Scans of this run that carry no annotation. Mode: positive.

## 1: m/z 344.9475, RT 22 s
Mass: 84.9605, 98.9760, 116.9863, 132.9031, 134.9964, 188.9578, 212.9556, 216.9502, 219.0196, 230.9664, 232.9298, 234.9611, 234.9981, 244.9820, 246.9454, 248.9768, 257.9288, 257.9702, 260.9608, 261.9642, 262.9920, 275.9434, 275.9797, 280.8730, 284.9604, 302.9708, 303.9719, 321.9857
Intensity: 23, 23, 18, 8, 8, 6, 9, 33, 13, 100, 13, 25, 7, 17, 11, 97, 7, 20, 7, 8, 10, 12, 35, 8, 7, 7, 19, 13

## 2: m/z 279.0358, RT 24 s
Mass: 98.9759, 116.9864, 128.9862, 134.9969, 158.9967, 170.9968, 172.9527, 177.0074, 189.0078, 205.0042, 214.9888, 219.0179, 232.9996, 237.0285, 242.9490, 256.0156, 260.9600, 279.0395
Intensity: 42, 22, 4, 8, 85, 11, 5, 45, 12, 5, 28, 12, 100, 6, 6, 7, 12, 4

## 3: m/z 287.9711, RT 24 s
Mass: 84.9602, 98.9760, 101.0089, 103.0247, 116.9864, 119.0194, 134.9968, 143.0193, 157.0349, 159.0143, 161.0298, 172.9436, 177.0247, 179.0409, 185.0295, 187.0086, 190.9542, 200.9386, 202.9536, 218.9498, 228.9336, 246.9442, 246.9801, 247.0118, 247.0345, 264.9549, 264.9910, 265.0401
Intensity: 5, 20, 6, 12, 12, 14, 5, 15, 13, 18, 38, 5, 17, 6, 7, 10, 5, 7, 8, 13, 38, 100, 18, 11, 34, 37, 14, 8

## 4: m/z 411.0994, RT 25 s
Mass: 143.0191, 155.0191, 167.0191, 173.0297, 185.0298, 197.0298, 227.0403, 245.0509, 249.0457, 257.0508, 263.0615, 275.0614, 305.0720, 365.0934
Intensity: 15, 10, 7, 5, 15, 7, 8, 100, 6, 5, 6, 11, 6, 5

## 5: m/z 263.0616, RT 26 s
Mass: 101.0088, 119.0193, 131.0192, 132.9811, 143.0191, 150.9916, 155.0191, 161.0297, 173.0297, 185.0297, 191.0404, 198.9856, 203.0403, 263.0614
Intensity: 5, 7, 4, 5, 100, 9, 9, 76, 22, 4, 8, 6, 42, 31

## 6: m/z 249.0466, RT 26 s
Mass: 98.9759, 101.0090, 119.0193, 121.0167, 129.0036, 131.0193, 132.9810, 143.0192, 147.0141, 150.9916, 153.0034, 155.0191, 159.0140, 161.0298, 163.0271, 171.0144, 173.0298, 177.0075, 177.0248, 184.9699, 185.0298, 189.0247, 207.0342, 221.0510, 230.9666, 231.0348, 249.0460
Intensity: 4, 11, 14, 6, 90, 7, 10, 66, 70, 22, 5, 34, 28, 21, 7, 10, 22, 5, 11, 10, 6, 100, 6, 11, 6, 8, 86

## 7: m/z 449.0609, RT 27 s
Mass: 112.8961, 120.9667, 166.9600, 166.9989, 180.9750, 184.9705, 185.0428, 192.9755, 196.9707, 203.0529, 210.9859, 222.9867, 226.9809, 234.9857, 240.9954, 252.9962, 268.9945, 283.0067, 287.0060, 365.1061, 381.0800, 388.9895, 403.0513, 407.0003
Intensity: 6, 6, 67, 5, 57, 10, 13, 25, 18, 28, 19, 5, 30, 4, 11, 12, 6, 36, 8, 100, 66, 9, 23, 10

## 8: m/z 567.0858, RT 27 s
Mass: 180.9756, 185.0419, 203.0532, 206.9673, 224.9780, 242.9789, 260.9902, 266.9759, 278.9762, 283.0084, 284.9866, 296.9867, 302.9933, 314.9973, 326.9972, 345.0078, 365.1061, 369.0063, 381.0794, 387.0179, 405.0280, 567.0849
Intensity: 7, 5, 10, 7, 37, 14, 4, 42, 11, 8, 100, 23, 5, 8, 9, 18, 51, 8, 11, 8, 6, 6

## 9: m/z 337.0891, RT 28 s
Mass: 112.8962, 143.0194, 145.0349, 155.0194, 156.9339, 158.0815, 158.9965, 171.0135, 173.0295, 180.9753, 185.0297, 190.9873, 208.9975, 217.0197, 217.0510, 219.0202, 229.0503, 231.0027, 245.0014, 245.0515, 263.0107, 263.0619, 277.0609, 291.0050, 291.0925, 308.9814, 319.0009, 337.0901
Intensity: 7, 5, 7, 10, 6, 5, 7, 5, 6, 11, 7, 5, 5, 27, 23, 6, 8, 6, 8, 8, 4, 7, 6, 22, 5, 5, 7, 100

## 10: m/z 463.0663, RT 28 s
Mass: 143.0199, 155.0188, 173.0300, 180.9754, 185.0295, 192.9753, 198.9870, 203.0410, 210.9861, 216.9971, 221.0516, 222.9859, 228.9977, 232.0351, 234.9862, 240.9320, 240.9966, 245.0511, 252.9963, 259.0034, 264.9953, 283.0021, 297.0448, 301.0090, 319.0185, 365.1049, 403.0502, 463.0645
Intensity: 6, 8, 5, 81, 10, 9, 80, 6, 20, 7, 6, 5, 13, 7, 6, 5, 50, 22, 10, 13, 6, 55, 5, 100, 23, 7, 12, 21

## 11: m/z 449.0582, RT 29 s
Mass: 106.0503, 120.9664, 166.9603, 166.9986, 180.9750, 184.9712, 185.0422, 189.0187, 192.9758, 196.9705, 203.0531, 210.9858, 222.9860, 226.9812, 234.9855, 240.9955, 252.9968, 268.9917, 283.0067, 287.0053, 295.0057, 329.0193, 365.1060, 381.0795, 388.9887, 403.0505, 407.0026
Intensity: 10, 4, 100, 8, 84, 15, 10, 5, 38, 25, 27, 28, 7, 45, 8, 14, 21, 7, 45, 8, 8, 6, 86, 55, 8, 29, 8

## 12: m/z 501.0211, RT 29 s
Mass: 143.0192, 158.9224, 172.9089, 173.0126, 180.9755, 185.0294, 185.0427, 202.9184, 203.0532, 218.9329, 219.0172, 219.0358, 232.9291, 236.9319, 245.0510, 247.0492, 266.9434, 274.9402, 275.0620, 278.9425, 292.9510, 305.0747, 320.9531, 337.1009, 338.9650, 365.1059, 381.0789, 455.0018
Intensity: 6, 18, 13, 6, 13, 7, 9, 6, 23, 19, 10, 7, 6, 30, 47, 14, 5, 13, 5, 19, 5, 5, 6, 14, 9, 100, 16, 6

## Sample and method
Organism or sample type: Psychotria insularum
Acquired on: Q Exactive
Preparation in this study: Samples incubated with metal mix (500 uM or 1 mM iron) and analysed by LC-MS/MS on a Q Exactive.
Material: leaf extract
Dose: 1 mM
Treatment: metal mix with iron, 1 mM
Project: 10142020 Fe binding compounds
